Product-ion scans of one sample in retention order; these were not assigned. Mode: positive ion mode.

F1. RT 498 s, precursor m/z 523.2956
[88.039, 10.9], [98.983, 2.3], [106.050, 14.5], [155.011, 6.4], [173.024, 6.1], [184.074, 18.9], [260.055, 2.6], [341.305, 100.0], [342.310, 19.7], [354.300, 7.5], [355.302, 3.5], [421.271, 14.2], [508.302, 11.2]

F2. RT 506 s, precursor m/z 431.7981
[135.110, 12.2], [136.930, 18.6], [167.055, 12.5], [172.952, 32.6], [184.073, 62.4], [255.216, 15.1], [274.180, 12.9], [311.156, 21.9], [321.203, 12.9], [357.236, 34.1], [360.261, 13.6], [429.300, 15.8], [430.119, 13.6], [431.801, 100.0]

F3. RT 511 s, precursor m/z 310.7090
[231.157, 34.2], [240.161, 36.0], [249.172, 16.9], [258.180, 15.8], [287.698, 12.5], [292.264, 61.0], [293.263, 13.4], [297.197, 14.9], [299.202, 100.0], [299.703, 69.7], [300.206, 25.9], [308.205, 24.8], [308.712, 14.3], [309.202, 12.1]

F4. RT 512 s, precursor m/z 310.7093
[81.069, 14.1], [222.154, 15.2], [231.160, 32.7], [240.162, 20.7], [241.188, 10.7], [249.169, 14.1], [288.195, 11.6], [292.264, 40.9], [293.268, 12.3], [299.201, 100.0], [299.704, 64.3], [300.199, 28.2], [308.207, 48.2], [308.708, 13.9]

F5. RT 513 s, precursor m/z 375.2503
[115.057, 12.2], [117.026, 17.2], [133.061, 10.5], [150.097, 11.3], [157.023, 10.9], [204.134, 12.2], [232.929, 10.1], [321.204, 12.2], [326.345, 18.1], [327.168, 12.2], [330.306, 10.9], [354.194, 10.5], [366.187, 13.9], [375.249, 100.0]

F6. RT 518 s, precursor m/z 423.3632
[88.018, 20.0], [137.061, 18.0], [147.113, 31.6], [149.134, 17.6], [159.124, 22.0], [161.134, 15.6], [177.159, 24.4], [189.161, 21.6], [191.182, 26.0], [198.064, 14.4], [340.228, 14.8], [352.206, 18.8], [421.323, 20.4], [423.361, 100.0]

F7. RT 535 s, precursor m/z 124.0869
[113.931, 4.2], [124.087, 100.0]

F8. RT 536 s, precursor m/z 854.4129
[114.067, 10.6], [487.363, 12.4], [547.371, 21.0], [608.391, 13.2], [610.365, 22.7], [732.414, 13.2], [792.391, 14.7], [808.998, 12.6], [810.351, 13.2], [811.428, 14.7], [834.384, 10.9], [852.388, 14.9], [852.424, 13.5], [854.415, 100.0]

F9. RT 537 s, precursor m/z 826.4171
[519.382, 14.2], [520.378, 5.7], [521.362, 5.1], [566.557, 11.5], [580.387, 13.3], [581.391, 5.0], [582.375, 7.0], [583.373, 6.6], [626.377, 6.4], [764.427, 11.3], [765.425, 5.5], [782.437, 8.9], [783.432, 5.1], [826.419, 100.0]

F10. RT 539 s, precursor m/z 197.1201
[83.084, 10.9], [85.064, 10.2], [95.084, 11.6], [98.968, 8.9], [107.084, 13.9], [109.100, 12.2], [115.053, 8.9], [125.103, 9.2], [131.003, 31.0], [149.014, 100.0], [153.124, 9.6], [167.024, 30.7], [176.094, 12.9], [193.165, 9.6]

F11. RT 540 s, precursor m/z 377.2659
[112.020, 12.5], [119.087, 9.7], [137.060, 14.1], [157.103, 13.2], [258.980, 13.8], [260.870, 10.7], [325.122, 16.6], [337.211, 18.8], [339.224, 9.7], [355.259, 12.9], [360.290, 9.7], [375.266, 35.7], [375.761, 13.8], [377.261, 100.0]

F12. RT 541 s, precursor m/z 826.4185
[519.383, 14.8], [520.389, 5.8], [521.353, 2.2], [580.397, 9.2], [581.395, 2.4], [582.373, 4.1], [708.404, 2.0], [764.417, 7.5], [765.411, 3.5], [782.427, 4.0], [783.451, 2.4], [784.437, 1.9], [808.399, 2.6], [826.418, 100.0]

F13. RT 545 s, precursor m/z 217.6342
[81.070, 23.2], [91.051, 17.6], [95.085, 16.1], [109.103, 18.2], [112.993, 15.2], [131.002, 65.4], [132.085, 8.2], [149.014, 100.0], [151.148, 10.1], [167.027, 59.2], [197.092, 11.8], [197.120, 92.0], [206.124, 85.0], [207.142, 8.2]

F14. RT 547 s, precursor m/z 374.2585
[95.085, 3.3], [131.001, 7.7], [149.014, 6.8], [197.118, 7.8], [206.125, 3.9], [243.148, 3.0], [263.236, 6.0], [319.194, 8.2], [337.206, 27.4], [337.274, 3.3], [338.208, 6.7], [339.214, 2.6], [355.214, 3.3], [374.258, 100.0]

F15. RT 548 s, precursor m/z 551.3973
[131.001, 4.7], [149.014, 6.9], [197.116, 5.1], [206.128, 6.4], [243.141, 4.8], [319.190, 4.1], [337.206, 24.0], [338.208, 4.3], [355.218, 7.2], [374.258, 100.0], [374.759, 39.5], [375.260, 17.2], [375.762, 3.3], [551.395, 18.8]

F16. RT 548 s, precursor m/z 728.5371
[131.002, 6.8], [206.126, 7.8], [319.191, 5.5], [337.207, 20.9], [338.206, 6.0], [374.257, 100.0], [374.758, 37.2], [375.260, 8.0], [377.268, 57.7], [378.266, 6.8], [551.399, 55.8], [551.903, 43.9], [552.402, 19.6], [552.910, 5.7]

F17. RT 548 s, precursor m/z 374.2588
[81.068, 4.8], [95.084, 3.4], [121.036, 4.6], [121.101, 4.0], [133.104, 3.1], [167.023, 3.2], [206.125, 9.7], [245.221, 3.1], [254.871, 3.4], [263.240, 4.2], [319.192, 5.7], [337.204, 21.2], [338.215, 5.4], [374.258, 100.0]

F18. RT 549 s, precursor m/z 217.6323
[81.069, 6.1], [95.084, 5.9], [107.089, 5.3], [109.103, 5.1], [113.998, 4.8], [131.002, 11.1], [149.013, 20.8], [153.006, 6.8], [167.024, 24.1], [197.122, 75.0], [206.126, 100.0], [207.130, 10.5], [207.171, 4.3], [215.127, 5.6]

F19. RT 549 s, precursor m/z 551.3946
[168.157, 3.4], [184.076, 5.3], [197.123, 7.4], [206.124, 10.2], [243.141, 4.8], [319.192, 7.0], [337.206, 30.0], [338.209, 4.3], [369.322, 6.7], [374.259, 100.0], [374.759, 50.8], [375.259, 6.6], [393.232, 6.2], [549.297, 5.4]

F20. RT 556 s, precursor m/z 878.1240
[145.052, 16.1], [175.147, 10.1], [189.163, 8.7], [203.182, 8.6], [205.195, 8.2], [217.193, 18.8], [405.354, 9.6], [423.361, 31.9], [424.367, 16.5], [441.374, 46.3], [442.377, 18.4], [585.413, 100.0], [585.909, 12.1], [586.420, 27.1]

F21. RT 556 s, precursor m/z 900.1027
[317.174, 4.6], [335.184, 5.5], [463.364, 3.7], [507.384, 3.6], [607.394, 100.0], [607.822, 3.6], [607.903, 30.9], [608.404, 35.9], [608.894, 5.8], [609.406, 11.2], [625.412, 7.3], [898.381, 8.6], [898.440, 3.7], [900.099, 13.7]

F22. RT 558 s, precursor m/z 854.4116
[501.369, 6.4], [502.372, 2.8], [561.393, 6.3], [562.392, 5.2], [622.409, 6.0], [623.408, 2.9], [624.389, 6.2], [625.388, 3.0], [684.413, 2.3], [792.409, 8.2], [793.415, 3.7], [810.414, 4.8], [811.433, 2.5], [854.412, 100.0]

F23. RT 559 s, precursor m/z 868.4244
[501.373, 21.3], [561.391, 35.4], [597.350, 11.0], [624.355, 8.4], [666.398, 8.2], [687.339, 18.1], [705.345, 27.1], [806.430, 21.6], [808.391, 13.7], [826.390, 91.0], [827.311, 8.7], [827.386, 42.0], [828.391, 18.9], [868.428, 100.0]

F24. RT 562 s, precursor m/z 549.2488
[142.031, 2.7], [184.074, 4.2], [369.338, 3.1], [405.200, 4.0], [405.351, 5.6], [406.217, 2.7], [406.356, 3.0], [419.221, 3.8], [421.237, 3.1], [433.200, 7.1], [493.265, 5.0], [521.254, 9.0], [522.257, 4.6], [549.248, 100.0]

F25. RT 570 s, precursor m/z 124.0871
[123.054, 10.3], [123.079, 7.7], [123.101, 4.8], [124.037, 32.4], [124.059, 13.1], [124.088, 100.0]

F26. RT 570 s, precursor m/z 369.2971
[86.096, 8.6], [135.114, 9.4], [139.048, 11.3], [147.012, 12.0], [231.106, 8.6], [247.252, 9.8], [319.103, 13.5], [325.879, 9.0], [327.176, 10.5], [350.257, 13.5], [352.215, 9.0], [359.285, 10.2], [367.256, 11.3], [369.297, 100.0]

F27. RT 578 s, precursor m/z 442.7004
[145.104, 7.0], [310.142, 7.6], [333.066, 14.1], [351.181, 28.1], [381.193, 30.3], [381.686, 8.2], [403.189, 5.6], [411.699, 100.0], [412.200, 37.6], [412.702, 27.9], [433.696, 27.2], [434.194, 11.4], [434.706, 9.6], [435.702, 5.5]

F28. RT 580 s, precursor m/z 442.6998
[119.084, 9.1], [145.103, 12.5], [187.065, 10.8], [333.070, 10.0], [351.188, 29.9], [373.218, 11.3], [381.189, 14.7], [381.693, 20.8], [382.192, 9.9], [411.701, 100.0], [412.200, 30.1], [413.197, 13.0], [433.691, 16.5], [434.198, 14.9]

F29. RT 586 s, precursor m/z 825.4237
[261.186, 7.3], [321.206, 9.7], [519.382, 15.8], [521.375, 8.4], [579.400, 31.4], [580.401, 16.3], [581.383, 26.0], [582.374, 7.9], [763.425, 27.4], [764.420, 12.3], [765.421, 8.2], [781.429, 12.5], [782.441, 12.7], [825.421, 100.0]

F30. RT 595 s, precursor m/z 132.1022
[86.097, 100.0], [87.103, 20.8], [115.966, 4.5], [132.100, 89.6]

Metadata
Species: Mus musculus
Acquired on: maXis
Sample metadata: health: NASH, HCC; treatment: normal chow diet; time: 6 months; antibiotics: none; strain: C57Bl/6; material: feces; method: reverse phase C18, ESI positive, maXis Impact HD; extract: ethanol-water (9:1)
Title: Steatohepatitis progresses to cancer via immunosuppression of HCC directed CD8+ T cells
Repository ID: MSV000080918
